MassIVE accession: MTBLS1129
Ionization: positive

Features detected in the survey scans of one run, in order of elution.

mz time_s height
307.128 327 1.0e4
443.274 327 2.8e3
538.209 327 2.5e3
230.119 328 3.8e3
225.911 328 2.8e3
301.132 328 3.5e3
288.197 328 7.0e3
282.903 329 4.5e3
337.233 329 3.5e3
168.028 329 2.9e3
293.209 329 7.1e3
395.326 329 4.9e3
226.145 329 2.9e3
370.295 330 5.7e3
229.142 330 2.6e3
468.310 330 8.8e3
303.309 330 6.5e3
457.230 330 5.0e3
88.953 331 1.4e4
318.879 331 9.6e3
194.156 331 8.8e3
316.057 331 8.7e3
345.885 331 7.8e3
101.951 331 7.5e3
151.035 331 6.5e3
192.943 331 4.8e3
255.945 331 1.7e4
539.210 331 1.1e4
167.549 331 2.8e3
627.533 332 3.5e3
531.267 332 4.4e3
258.278 333 4.6e3
257.979 333 3.8e3
318.301 333 9.8e3
272.203 333 6.0e3
282.907 333 4.4e3
272.200 334 6.1e3
761.585 334 2.7e3
288.200 334 1.1e4
426.261 336 3.2e3
790.557 336 3.0e3
455.385 336 1.2e4
239.969 336 1.0e4
231.907 336 5.6e3
217.107 336 2.7e3
112.978 337 1.2e4
375.211 337 2.9e3
154.004 337 2.7e3
382.315 337 8.9e3
175.133 337 5.8e3
125.087 337 2.7e3
253.633 337 1.5e4
490.289 337 1.1e4
321.131 337 3.9e3
295.608 337 3.4e3
552.258 338 6.0e3
129.980 338 3.1e3
73.532 338 3.0e3
149.061 338 2.7e3
282.281 338 8.2e3
396.311 339 4.8e3
147.035 339 2.7e3
452.274 340 2.8e3
518.322 340 4.3e3
282.903 341 4.1e3
384.295 341 3.2e3
225.911 341 2.8e3
350.254 341 5.2e3
266.638 341 4.1e3
257.975 342 3.6e3
316.321 342 2.6e3
272.933 342 8.2e3
219.899 342 2.8e3
168.023 343 3.1e3
266.284 344 1.3e4
239.966 344 9.3e3
252.269 344 1.6e4
264.268 344 1.1e4
306.297 344 6.6e3
384.244 344 6.5e3
282.583 344 6.5e3
283.454 344 2.7e3
401.230 344 2.7e3
149.060 345 4.1e3
363.149 346 2.9e3
358.169 346 4.0e3
445.338 346 3.4e3
217.104 346 2.6e3
416.338 346 1.5e4
219.896 346 2.8e3
490.224 346 4.1e3
447.180 346 3.5e3
474.256 347 3.6e3
311.258 347 3.0e3
434.267 347 2.5e3
786.594 347 3.4e3
300.629 348 2.6e3
578.277 348 1.1e4
242.285 348 6.8e3
308.615 348 6.0e3
494.554 348 5.3e3
595.267 348 3.8e3
275.644 348 3.2e3
258.650 348 3.2e3
257.979 348 3.1e3
242.282 348 5.5e3
374.315 348 4.2e3
482.325 349 3.3e3
255.193 350 1.2e4
258.281 350 1.1e4
304.301 350 8.8e3
282.907 351 3.9e3
231.910 351 4.9e3
325.197 351 4.7e3
321.265 352 1.4e4
511.156 352 1.3e4
256.299 352 8.4e3
527.131 352 8.5e3
256.302 352 7.6e3
231.907 353 5.0e3
337.272 353 4.8e3
246.125 353 4.2e3
184.987 353 2.9e3
478.291 353 1.0e4
272.936 353 7.7e3
284.295 353 7.4e3
526.294 353 4.5e3
217.104 354 2.7e3
415.353 354 1.5e4
279.647 354 1.0e4
502.293 354 9.6e3
568.338 354 3.6e3
239.969 354 8.6e3
542.320 354 6.6e3
257.979 354 3.6e3
604.292 354 3.1e3
216.950 355 2.6e3
544.340 355 1.7e4
291.646 355 4.3e3
167.013 356 1.5e4
291.196 356 3.5e3
165.047 356 2.9e3
272.933 356 7.7e3
282.907 356 4.1e3
442.352 357 8.8e3
282.903 357 3.9e3
257.975 357 3.3e3
260.641 357 3.8e3
579.291 358 4.2e3
635.245 358 3.6e3
521.195 358 2.6e3
570.282 358 5.0e3
503.184 358 4.2e3
217.104 358 2.7e3
564.240 358 2.6e3
225.911 359 3.4e3
548.274 359 3.1e3
619.283 359 2.7e3
659.249 359 1.1e4
522.279 359 6.5e3
165.992 359 2.8e3
229.139 359 2.5e3
643.281 359 9.1e3
303.647 359 8.6e3
361.274 359 6.4e3
473.197 360 1.2e4
516.240 360 1.1e4
460.279 360 6.3e3
590.319 360 5.9e3
497.196 360 5.6e3
540.241 360 5.0e3
546.283 360 4.2e3
500.276 360 1.1e4
337.272 360 8.5e3
479.186 360 8.0e3
330.128 360 6.6e3
270.625 360 5.1e3
455.186 360 3.7e3
484.280 360 2.7e3
345.884 361 7.9e3
231.909 361 6.2e3
319.195 361 4.5e3
100.112 361 2.8e3
558.294 361 5.6e3
177.953 361 3.4e3
330.624 361 2.9e3
258.133 361 2.8e3
457.398 361 1.4e4
321.624 361 1.3e4
271.660 361 9.7e3
621.284 361 8.8e3
483.247 361 5.3e3
313.634 361 5.3e3
539.314 361 5.0e3
333.623 361 4.2e3
283.661 361 3.4e3
551.310 361 2.8e3
437.374 361 2.7e3
314.306 362 4.9e3
327.076 362 3.5e3
